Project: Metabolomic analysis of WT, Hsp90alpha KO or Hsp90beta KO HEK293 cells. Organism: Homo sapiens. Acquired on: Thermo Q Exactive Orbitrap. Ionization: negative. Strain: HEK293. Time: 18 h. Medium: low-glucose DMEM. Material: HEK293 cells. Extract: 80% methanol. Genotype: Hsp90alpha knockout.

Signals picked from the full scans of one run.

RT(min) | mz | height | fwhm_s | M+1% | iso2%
8.09 | 330.004 | 7.1e4 | 7 | - | -
8.09 | 162.031 | 6.3e4 | 8 | - | -
8.09 | 352.104 | 6.1e4 | 15 | - | -
8.09 | 126.056 | 6.0e4 | 6 | - | -
8.09 | 150.020 | 5.0e4 | 10 | - | -
8.09 | 360.065 | 4.9e4 | 8 | - | -
8.09 | 114.088 | 4.3e4 | 12 | - | -
8.09 | 246.057 | 4.2e4 | 4 | - | -
8.09 | 169.051 | 4.0e4 | 21 | - | -
8.09 | 198.975 | 3.9e4 | 12 | - | -
8.09 | 135.031 | 3.7e4 | 6 | - | -
8.09 | 101.036 | 3.7e4 | 12 | - | -
8.09 | 177.030 | 3.5e4 | 7 | - | -
8.11 | 256.068 | 2.2e5 | 13 | - | -
8.11 | 278.062 | 2.0e5 | 11 | - | -
8.11 | 248.000 | 7.3e4 | 10 | - | -
8.11 | 286.078 | 5.7e4 | 8 | - | -
8.11 | 133.052 | 4.5e4 | 18 | - | -
8.11 | 212.033 | 3.6e4 | 7 | - | -
8.13 | 272.045 | 3.2e5 | 12 | 12 | -
8.13 | 354.048 | 2.0e5 | 13 | - | -
8.13 | 115.053 | 1.3e5 | 11 | - | -
8.13 | 172.015 | 8.9e4 | 10 | - | -
8.13 | 219.977 | 8.1e4 | 8 | - | -
8.13 | 116.039 | 7.1e4 | 13 | - | -
8.13 | 127.076 | 5.9e4 | 21 | - | -
8.13 | 226.070 | 5.8e4 | 7 | - | -
8.13 | 230.034 | 5.7e4 | 7 | - | -
8.13 | 247.093 | 5.2e4 | 17 | - | -
8.13 | 213.150 | 4.5e4 | 13 | - | -
8.13 | 102.028 | 4.5e4 | 18 | - | -
8.13 | 116.106 | 4.3e4 | 6 | - | -
8.13 | 251.101 | 4.2e4 | 6 | - | -
8.13 | 210.043 | 3.7e4 | 5 | - | -
8.13 | 491.093 | 3.5e4 | 11 | - | -
8.13 | 167.035 | 3.5e4 | 15 | - | -
8.15 | 116.068 | 2.6e5 | 11 | - | -
8.15 | 241.093 | 5.6e4 | 7 | - | -
8.15 | 251.148 | 3.8e4 | 40 | - | -
8.17 | 156.078 | 3.8e5 | 13 | - | -
